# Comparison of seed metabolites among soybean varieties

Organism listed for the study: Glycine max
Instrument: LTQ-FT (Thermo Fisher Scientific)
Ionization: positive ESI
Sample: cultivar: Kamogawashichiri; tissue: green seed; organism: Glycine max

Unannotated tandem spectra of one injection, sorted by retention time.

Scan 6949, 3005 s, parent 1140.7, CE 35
mass/charge	Relative
1010.6	5
1081.6	100
1082.7	64
1083.7	26
1084.7	5
1121.7	41
1122.7	24
1123.7	10

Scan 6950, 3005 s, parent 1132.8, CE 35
mass/charge	Relative
1101.5	100

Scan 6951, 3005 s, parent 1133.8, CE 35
mass/charge	Relative
1101.5	100
1102.6	50

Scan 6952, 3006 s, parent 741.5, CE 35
mass/charge	Relative
599.5	100
600.5	42

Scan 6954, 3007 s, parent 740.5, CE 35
mass/charge	Relative
597.4	5
599.5	100
600.5	31

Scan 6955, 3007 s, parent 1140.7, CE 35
mass/charge	Relative
1010.5	5
1081.6	100
1082.7	56
1083.7	21
1084.7	5
1121.8	34
1122.7	22
1123.6	8

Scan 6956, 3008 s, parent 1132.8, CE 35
mass/charge	Relative
1101.5	100

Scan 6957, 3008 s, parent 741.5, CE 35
mass/charge	Relative
599.5	100
600.5	37
601.5	8

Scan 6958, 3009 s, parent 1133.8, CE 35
mass/charge	Relative
1101.5	100
1102.5	51

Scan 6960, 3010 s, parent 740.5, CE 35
mass/charge	Relative
599.5	100
600.6	34

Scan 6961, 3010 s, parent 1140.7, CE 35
mass/charge	Relative
1010.6	4
1053.6	4
1081.6	100
1082.6	61
1083.7	22
1084.8	6
1121.7	38
1122.7	26
1123.7	11

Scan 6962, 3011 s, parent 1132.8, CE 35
mass/charge	Relative
1101.5	100

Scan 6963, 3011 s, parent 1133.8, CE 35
mass/charge	Relative
1101.5	100
1102.5	47

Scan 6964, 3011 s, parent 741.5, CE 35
mass/charge	Relative
599.5	100
600.5	38
601.5	8

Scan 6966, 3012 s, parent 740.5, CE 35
mass/charge	Relative
599.5	100
600.5	35

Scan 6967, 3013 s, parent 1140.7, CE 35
mass/charge	Relative
1081.7	100
1082.7	57
1083.7	22
1084.7	7
1121.7	34
1122.7	22
1123.7	8

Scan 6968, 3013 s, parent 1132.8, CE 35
mass/charge	Relative
1101.4	100
1102.5	4

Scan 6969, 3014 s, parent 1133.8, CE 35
mass/charge	Relative
1101.5	100
1102.5	54

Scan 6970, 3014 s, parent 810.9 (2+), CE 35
mass/charge	Relative
666.1	22
680.1	60
681.0	12
722.6	21
723.4	7
727.9	6
736.6	100
737.5	18
779.9	4
787.9	12
788.6	8
793.6	8
994.5	5
1065.6	9
1066.5	6
1164.6	22
1165.5	11
1221.6	7

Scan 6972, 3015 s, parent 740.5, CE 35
mass/charge	Relative
599.5	100
600.6	34

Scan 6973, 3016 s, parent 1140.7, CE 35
mass/charge	Relative
1081.7	100
1082.7	62
1083.7	22
1084.6	5
1121.7	38
1122.7	24
1123.7	9

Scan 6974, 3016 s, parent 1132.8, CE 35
mass/charge	Relative
1043.5	5
1101.5	100
1102.5	4

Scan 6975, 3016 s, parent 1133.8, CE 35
mass/charge	Relative
1101.5	100
1102.5	50

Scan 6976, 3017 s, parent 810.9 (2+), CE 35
mass/charge	Relative
666.2	18
680.1	50
681.1	12
722.6	12
723.5	5
727.8	6
736.7	100
737.6	22
787.9	8
788.6	11
793.2	8
794.2	5
994.6	5
1065.5	8
1066.6	6
1164.6	18
1165.6	14
1166.6	4
1221.7	10
1222.6	5

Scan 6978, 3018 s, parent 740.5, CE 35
mass/charge	Relative
599.5	100
600.5	30

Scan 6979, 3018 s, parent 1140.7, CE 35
mass/charge	Relative
1081.7	100
1082.7	54
1083.7	21
1084.6	6
1121.6	39
1122.7	24
1123.8	9

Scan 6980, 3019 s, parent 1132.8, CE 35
mass/charge	Relative
1101.5	100

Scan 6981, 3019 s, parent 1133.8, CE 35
mass/charge	Relative
1101.5	100
1102.5	56

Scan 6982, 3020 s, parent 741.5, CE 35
mass/charge	Relative
599.5	100
600.5	42
601.5	8

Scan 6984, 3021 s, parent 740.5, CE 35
mass/charge	Relative
597.4	4
599.5	100
600.6	30
